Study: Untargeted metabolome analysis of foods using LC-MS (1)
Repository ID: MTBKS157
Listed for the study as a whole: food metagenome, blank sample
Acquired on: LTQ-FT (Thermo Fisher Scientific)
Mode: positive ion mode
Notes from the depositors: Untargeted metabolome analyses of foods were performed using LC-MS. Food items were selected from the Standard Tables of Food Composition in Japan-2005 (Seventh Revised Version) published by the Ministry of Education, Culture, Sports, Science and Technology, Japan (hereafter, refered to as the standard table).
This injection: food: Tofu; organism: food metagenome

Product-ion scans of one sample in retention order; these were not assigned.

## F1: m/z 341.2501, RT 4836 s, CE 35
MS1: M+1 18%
strong (>30%): 323.288
weak (<5%): 247.305

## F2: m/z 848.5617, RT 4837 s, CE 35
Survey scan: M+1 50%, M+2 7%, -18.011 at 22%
strong (>30%): 830.511
medium (5-30%): 471.176 730.285 734.826 812.611 831.422
weak (<5%): 455.381 672.268 743.665 794.502

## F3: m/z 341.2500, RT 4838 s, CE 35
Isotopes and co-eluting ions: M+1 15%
strong (>30%): 323.277
weak (<5%): 247.218

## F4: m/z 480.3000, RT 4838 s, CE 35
strong (>30%): 462.331
medium (5-30%): 337.304 338.306 461.072
weak (<5%): 265.295 463.369

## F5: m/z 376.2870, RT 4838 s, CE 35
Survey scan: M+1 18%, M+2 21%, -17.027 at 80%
strong (>30%): 341.122 358.221 359.154
medium (5-30%): 126.867 153.174 156.845 163.014 190.110 223.155 253.213 296.808 306.302 309.242 317.186 331.341 334.783 345.258 359.957

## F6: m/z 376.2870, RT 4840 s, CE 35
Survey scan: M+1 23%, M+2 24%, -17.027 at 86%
strong (>30%): 340.910 358.921
medium (5-30%): 180.151 191.088 197.159 233.033 316.308 335.123 353.732 367.280
weak (<5%): 215.114 219.012 246.167 254.132 297.218 307.188

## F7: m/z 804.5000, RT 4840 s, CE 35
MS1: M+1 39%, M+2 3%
strong (>30%): 647.402 668.532 669.417 751.340 768.526 769.467 786.403 787.479
medium (5-30%): 381.711 543.627 628.598 629.513 646.397 670.314 686.577 687.274 719.177 788.571

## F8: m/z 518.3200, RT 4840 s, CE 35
strong (>30%): 500.358
medium (5-30%): 184.011
weak (<5%): 437.775

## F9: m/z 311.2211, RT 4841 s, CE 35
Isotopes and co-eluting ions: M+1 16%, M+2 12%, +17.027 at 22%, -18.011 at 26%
strong (>30%): 293.170
medium (5-30%): 253.090 275.264

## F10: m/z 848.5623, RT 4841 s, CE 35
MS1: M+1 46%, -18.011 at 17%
strong (>30%): 831.370
medium (5-30%): 717.322 741.217 745.336 795.277 813.270 830.407 832.023
weak (<5%): 506.303 549.240 712.536 785.057 788.692 814.164 833.881

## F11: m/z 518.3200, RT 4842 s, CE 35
strong (>30%): 500.377
medium (5-30%): 184.013
weak (<5%): 404.446 471.662

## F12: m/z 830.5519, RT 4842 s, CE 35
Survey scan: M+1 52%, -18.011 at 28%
strong (>30%): 672.584 702.528 712.543 776.733 794.428 812.161 812.769
medium (5-30%): 473.558 533.858 555.209 770.374

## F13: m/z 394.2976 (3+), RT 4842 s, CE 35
strong (>30%): 187.022 323.597 376.247 377.416 555.614 1018.713
medium (5-30%): 244.221 266.140 289.098 330.641 332.695 341.429 349.407 350.357 353.337 354.256 473.070 474.380

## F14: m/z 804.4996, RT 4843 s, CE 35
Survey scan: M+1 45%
strong (>30%): 668.492 669.390 768.746 769.582 786.816 787.514
medium (5-30%): 587.221 628.412 629.456 646.272 647.334 670.108 675.593 682.669 687.673 719.939 751.056
weak (<5%): 664.235

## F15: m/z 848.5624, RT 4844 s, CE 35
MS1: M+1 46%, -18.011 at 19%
strong (>30%): 830.889 831.646
medium (5-30%): 317.376 415.231 456.533 475.316 557.657 672.667 690.085 705.732 765.973 771.938 795.438 813.396 821.297 832.511
weak (<5%): 673.417 802.847

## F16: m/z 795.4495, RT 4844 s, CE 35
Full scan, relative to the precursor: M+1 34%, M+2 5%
strong (>30%): 498.344 581.033 612.740 633.695 635.688 672.728 731.602 734.065 749.417 777.262
medium (5-30%): 392.311 456.176 531.558 623.794 654.730 675.598 739.452 765.211

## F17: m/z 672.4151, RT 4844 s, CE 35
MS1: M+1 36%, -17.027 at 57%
strong (>30%): 401.288 428.283 491.563 492.889 580.456 584.551 654.329 655.251
medium (5-30%): 218.883 298.252 331.205 463.479 523.400 601.113 613.515 653.457

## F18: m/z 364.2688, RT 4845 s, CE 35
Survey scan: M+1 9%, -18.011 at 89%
strong (>30%): 123.069 147.135 156.919 165.022 346.298 347.247
medium (5-30%): 105.130 106.910 112.846 137.056 177.046 196.144 204.167 225.155 261.129 297.134 323.030 328.981

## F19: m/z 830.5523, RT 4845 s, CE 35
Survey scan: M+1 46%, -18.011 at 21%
strong (>30%): 672.494 712.406 794.472 811.906 812.559
medium (5-30%): 657.853 670.457 687.849 768.802 769.696 776.515
weak (<5%): 691.317 796.178

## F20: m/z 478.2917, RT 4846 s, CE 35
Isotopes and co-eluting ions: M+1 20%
strong (>30%): 337.385 460.199
weak (<5%): 417.204

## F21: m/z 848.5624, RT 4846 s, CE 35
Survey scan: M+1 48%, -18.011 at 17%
strong (>30%): 830.429 831.573
medium (5-30%): 250.942 501.402 705.462 757.552 794.634 812.955 813.848 832.423
weak (<5%): 482.337 610.411 679.326 680.864 690.673 701.400 798.539 815.503

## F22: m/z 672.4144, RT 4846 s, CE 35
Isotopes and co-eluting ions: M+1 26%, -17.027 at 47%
strong (>30%): 331.229 654.914
medium (5-30%): 331.914 360.289 382.187 395.234 398.456 428.397 530.691 538.595 539.838 557.460 568.498 590.079 654.136
weak (<5%): 269.335 541.565 626.549

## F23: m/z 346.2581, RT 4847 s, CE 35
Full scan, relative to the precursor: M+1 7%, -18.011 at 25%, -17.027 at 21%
strong (>30%): 199.111 310.994 328.237 329.214
medium (5-30%): 125.028 190.937 209.000 211.063 215.252 233.250 259.318 275.169 293.232 297.204 299.244 310.336 315.324 319.327

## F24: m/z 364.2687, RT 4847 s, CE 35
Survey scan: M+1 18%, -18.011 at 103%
strong (>30%): 297.267 322.380 329.053 346.035 347.093
medium (5-30%): 108.991 124.986 176.851 184.174 188.943 203.051 209.116 265.262 277.286 283.061 307.065 315.283 327.662

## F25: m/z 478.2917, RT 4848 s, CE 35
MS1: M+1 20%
strong (>30%): 337.377 460.200
weak (<5%): 417.152

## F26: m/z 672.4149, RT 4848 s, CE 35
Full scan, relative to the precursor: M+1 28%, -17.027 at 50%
strong (>30%): 331.111 654.345 655.309 658.493
medium (5-30%): 313.068 353.163 357.889 492.678 573.372 593.304 595.467 600.497 604.837 607.090 611.477 623.337 625.207 626.661

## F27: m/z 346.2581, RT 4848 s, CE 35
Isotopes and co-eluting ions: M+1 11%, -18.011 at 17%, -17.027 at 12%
strong (>30%): 151.194 169.147 182.992 185.045 199.221 211.024 241.241 253.126 275.301 293.183 296.789 311.077 315.245 327.681
medium (5-30%): 178.946 197.142 249.122 316.049

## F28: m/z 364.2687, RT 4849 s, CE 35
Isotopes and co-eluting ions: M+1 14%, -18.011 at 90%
strong (>30%): 184.055 197.023 277.244 320.110 323.200 328.830 335.825 345.654 347.120 350.336
medium (5-30%): 109.007 118.065 133.025 170.832 183.004 217.857 218.963 315.120

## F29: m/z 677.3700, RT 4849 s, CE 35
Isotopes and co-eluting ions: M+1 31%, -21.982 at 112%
strong (>30%): 515.393
medium (5-30%): 516.392

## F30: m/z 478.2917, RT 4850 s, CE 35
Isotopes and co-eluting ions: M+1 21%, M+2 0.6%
strong (>30%): 337.279 460.217
weak (<5%): 417.135

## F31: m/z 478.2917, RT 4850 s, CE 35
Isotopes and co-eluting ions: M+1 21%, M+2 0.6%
strong (>30%): 337.330 338.327 460.209 461.269
weak (<5%): 263.206

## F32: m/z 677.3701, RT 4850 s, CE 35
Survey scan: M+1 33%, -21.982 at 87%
strong (>30%): 515.416
medium (5-30%): 516.411
weak (<5%): 347.139

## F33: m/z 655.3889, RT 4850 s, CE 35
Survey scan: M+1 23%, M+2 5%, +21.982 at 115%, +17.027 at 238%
strong (>30%): 458.551 525.717 593.463 619.151 637.023 637.757
medium (5-30%): 272.087 327.757 389.419 437.293 444.482 481.532 551.142 554.571 607.863 610.069 621.265 623.122

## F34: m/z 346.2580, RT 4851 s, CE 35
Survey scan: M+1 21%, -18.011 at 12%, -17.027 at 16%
strong (>30%): 275.178 293.340 310.975 328.192 329.225
medium (5-30%): 109.040 168.951 175.204 219.058 221.155 233.214 235.251 255.041 274.182 279.327 300.788 310.122 314.927

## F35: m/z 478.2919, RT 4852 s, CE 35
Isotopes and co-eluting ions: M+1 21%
strong (>30%): 338.339 461.311
medium (5-30%): 337.293 460.265
weak (<5%): 418.311

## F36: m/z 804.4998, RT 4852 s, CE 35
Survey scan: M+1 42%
strong (>30%): 628.379 668.452 768.314 786.357
medium (5-30%): 505.452 627.472 645.513 646.292 686.003 750.462 785.593

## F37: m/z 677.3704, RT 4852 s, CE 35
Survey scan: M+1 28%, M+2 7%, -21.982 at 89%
strong (>30%): 515.438
medium (5-30%): 516.516

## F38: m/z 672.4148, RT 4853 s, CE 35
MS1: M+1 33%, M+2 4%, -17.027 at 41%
strong (>30%): 332.209 557.072 613.716 655.665
medium (5-30%): 225.152 413.256 421.992 493.545 527.327 567.504 578.903 581.553 601.918 604.665 625.325 637.574 639.190 656.584

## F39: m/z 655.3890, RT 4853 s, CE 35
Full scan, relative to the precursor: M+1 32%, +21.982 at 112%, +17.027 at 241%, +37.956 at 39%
strong (>30%): 300.317 528.616 535.590 557.001 637.420
medium (5-30%): 295.195 387.429 393.451 457.475 511.234 519.998 522.604 524.558 560.107 594.557 613.730 623.383 638.102

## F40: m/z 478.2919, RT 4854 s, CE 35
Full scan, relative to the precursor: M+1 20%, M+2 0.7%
strong (>30%): 338.294 461.217

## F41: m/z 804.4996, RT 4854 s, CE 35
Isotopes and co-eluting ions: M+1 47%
strong (>30%): 628.449 668.562 768.350 786.388
medium (5-30%): 627.274 645.692 646.543 686.260 750.512
weak (<5%): 505.343 725.189 743.340

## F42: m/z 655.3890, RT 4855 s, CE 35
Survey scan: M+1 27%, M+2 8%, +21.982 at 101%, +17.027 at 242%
strong (>30%): 269.190 334.327 411.411 467.347 493.523 503.715 505.773 514.453 515.342 531.783 545.757 596.446 601.472 604.926 636.533 637.345
medium (5-30%): 437.286 523.031

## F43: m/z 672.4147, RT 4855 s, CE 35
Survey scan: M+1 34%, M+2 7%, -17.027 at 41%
strong (>30%): 332.160 337.255 412.433 637.341 656.415
medium (5-30%): 193.186 245.161 270.990 331.114 384.132 410.319 457.475 492.655 494.050 551.699 606.787 638.400 647.272

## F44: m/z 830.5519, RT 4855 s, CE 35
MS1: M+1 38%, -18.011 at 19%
strong (>30%): 672.496 712.462 794.484 812.625
medium (5-30%): 452.754 462.449 661.299 749.807
weak (<5%): 503.379 629.643 769.251 770.514

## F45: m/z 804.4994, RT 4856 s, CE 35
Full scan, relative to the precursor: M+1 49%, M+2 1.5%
strong (>30%): 628.353 646.296 668.418 686.410 768.381 786.326
medium (5-30%): 627.323 645.572 750.529 787.450
weak (<5%): 545.664

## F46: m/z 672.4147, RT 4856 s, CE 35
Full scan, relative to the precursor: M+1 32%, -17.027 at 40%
strong (>30%): 331.307 332.161 493.995 613.967 638.137 655.438
medium (5-30%): 243.027 388.999 421.952 425.400 507.684 589.429 593.535 605.466 618.786
weak (<5%): 610.646

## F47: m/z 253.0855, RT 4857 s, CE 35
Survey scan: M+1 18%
strong (>30%): 151.007 235.282
medium (5-30%): 128.965 133.108 140.990 152.002 168.959 176.993 183.180 191.151 195.180 197.037 209.195 211.063 217.137 225.157 231.888 238.119

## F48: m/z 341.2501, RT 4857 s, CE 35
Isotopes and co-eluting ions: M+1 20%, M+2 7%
strong (>30%): 283.291 325.222
weak (<5%): 307.145

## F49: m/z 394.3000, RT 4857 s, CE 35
strong (>30%): 376.161 377.107
medium (5-30%): 133.054 136.981 254.957 257.186 263.215 267.288 293.276 299.126 300.108 345.178 349.163 351.061 352.436 353.154 357.178 359.179

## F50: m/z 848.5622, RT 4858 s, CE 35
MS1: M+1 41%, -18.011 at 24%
strong (>30%): 830.449
medium (5-30%): 812.418 831.400
weak (<5%): 707.581 712.391

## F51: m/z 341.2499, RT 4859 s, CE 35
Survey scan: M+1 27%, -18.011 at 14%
strong (>30%): 323.261
weak (<5%): 247.142

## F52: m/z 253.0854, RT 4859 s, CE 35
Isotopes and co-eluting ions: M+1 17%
strong (>30%): 151.094 235.285
medium (5-30%): 129.106 133.021 141.011 147.042 149.111 152.193 167.061 175.046 195.174 197.161 207.087 211.062 217.200 225.054 234.101 238.204

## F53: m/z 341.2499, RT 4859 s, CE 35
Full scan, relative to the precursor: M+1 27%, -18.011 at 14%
strong (>30%): 283.291 325.259
weak (<5%): 307.159

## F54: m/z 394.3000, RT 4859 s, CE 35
strong (>30%): 334.736 341.388 376.109 377.298
medium (5-30%): 133.055 143.100 180.845 233.120 257.228 292.007 303.106 304.948 309.236 314.998 322.210 327.039 359.138 384.838

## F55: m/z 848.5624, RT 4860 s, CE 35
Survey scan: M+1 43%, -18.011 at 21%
strong (>30%): 830.426
medium (5-30%): 690.475 812.383 831.206
weak (<5%): 794.324 838.542

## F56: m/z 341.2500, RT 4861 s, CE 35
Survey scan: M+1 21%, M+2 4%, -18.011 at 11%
strong (>30%): 323.337

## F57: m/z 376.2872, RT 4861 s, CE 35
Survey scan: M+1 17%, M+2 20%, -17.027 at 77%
strong (>30%): 314.335 327.141 341.185 359.210
medium (5-30%): 225.145 227.107 249.237 255.274 267.240 291.735 298.855 309.106 326.276 330.251 344.904 348.212 357.085
weak (<5%): 125.035

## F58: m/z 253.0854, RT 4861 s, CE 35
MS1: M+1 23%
strong (>30%): 151.033 217.127 235.064
medium (5-30%): 129.055 152.023 164.939 179.190 183.090 189.076 194.927 197.093 207.109 210.937 225.137 239.016 251.089
weak (<5%): 237.171 244.830

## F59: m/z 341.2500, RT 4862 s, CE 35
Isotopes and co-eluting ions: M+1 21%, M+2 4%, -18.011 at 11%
strong (>30%): 283.290 325.253
medium (5-30%): 284.279 307.366
weak (<5%): 247.264

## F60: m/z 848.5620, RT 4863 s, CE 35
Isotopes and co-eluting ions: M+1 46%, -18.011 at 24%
strong (>30%): 830.414
medium (5-30%): 812.452 831.237
weak (<5%): 357.055 384.908 637.571 654.568 690.504 708.153 829.488

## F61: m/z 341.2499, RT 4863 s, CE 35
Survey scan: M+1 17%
strong (>30%): 323.313
weak (<5%): 247.202

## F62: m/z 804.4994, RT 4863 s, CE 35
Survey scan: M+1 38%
strong (>30%): 628.406 629.492 646.258 668.493 669.519 768.387 769.400 786.345 787.359
medium (5-30%): 546.756 610.506 645.341 647.240 686.408 687.323 750.675 751.452 788.449

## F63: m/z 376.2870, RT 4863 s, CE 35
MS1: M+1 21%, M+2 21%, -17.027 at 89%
strong (>30%): 341.205 358.877
medium (5-30%): 156.951 171.143 235.266 247.012 265.241 269.083 276.124 291.090 296.120 319.134 327.177 332.771 344.750 346.703 357.680 367.193

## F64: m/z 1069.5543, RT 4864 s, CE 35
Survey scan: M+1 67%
strong (>30%): 981.701

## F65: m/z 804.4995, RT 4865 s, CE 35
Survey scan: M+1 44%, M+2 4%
strong (>30%): 628.503 646.346 668.413 669.416 768.495 769.507 786.332 787.483
medium (5-30%): 545.492 627.451 629.562 645.541 647.360 686.461 687.374 750.505 751.588 788.452

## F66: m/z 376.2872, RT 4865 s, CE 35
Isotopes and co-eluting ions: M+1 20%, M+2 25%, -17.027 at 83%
strong (>30%): 327.231 341.192 345.022 358.227 359.034
medium (5-30%): 175.054 179.004 202.895 210.834 241.115 243.162 254.868 302.324 304.137 305.260 308.825 313.039 322.815

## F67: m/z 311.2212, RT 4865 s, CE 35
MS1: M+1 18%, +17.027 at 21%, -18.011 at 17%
strong (>30%): 293.144
medium (5-30%): 275.252
weak (<5%): 253.252 265.223

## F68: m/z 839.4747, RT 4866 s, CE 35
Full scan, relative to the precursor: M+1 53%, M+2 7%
strong (>30%): 405.212 423.459 581.142 582.093 658.566 776.799
medium (5-30%): 444.979 464.446 551.494 609.182 653.118 681.521 757.617 783.663 800.922 803.346 821.140 821.760

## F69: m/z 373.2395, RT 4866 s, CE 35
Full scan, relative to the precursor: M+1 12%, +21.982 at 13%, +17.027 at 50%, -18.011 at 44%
strong (>30%): 279.144 281.200 355.180
medium (5-30%): 120.946 125.108 171.131 182.845 189.024 199.118 201.122 229.051 243.262 265.227 319.282 327.110 337.365 349.109 358.331

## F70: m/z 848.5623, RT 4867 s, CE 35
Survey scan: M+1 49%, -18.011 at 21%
strong (>30%): 831.357
medium (5-30%): 521.286 595.396 793.598 813.485 834.526
weak (<5%): 359.303 661.285 691.744 712.374 732.897 832.799

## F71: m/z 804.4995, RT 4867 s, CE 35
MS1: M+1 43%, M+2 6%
strong (>30%): 628.280 669.450 768.598 769.410 787.488
medium (5-30%): 629.363 645.948 646.883 647.542 668.443 686.625 687.315 751.273 786.407
weak (<5%): 320.653 506.561 587.617 704.453

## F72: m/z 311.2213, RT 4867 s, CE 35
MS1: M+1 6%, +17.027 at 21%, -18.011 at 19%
strong (>30%): 293.190
medium (5-30%): 253.146 275.219

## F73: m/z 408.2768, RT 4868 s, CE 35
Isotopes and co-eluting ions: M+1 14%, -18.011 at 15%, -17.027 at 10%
strong (>30%): 357.837 361.311 367.106 372.409 391.114
medium (5-30%): 124.881 146.917 227.215 229.036 238.270 253.013 265.134 295.360 297.771 323.319 348.334 355.335 373.230

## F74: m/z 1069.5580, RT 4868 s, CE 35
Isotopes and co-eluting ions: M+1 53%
strong (>30%): 286.051 738.504 757.556 796.445 838.735 860.019 996.635 1025.660 1027.063 1051.244 1061.308
medium (5-30%): 666.056
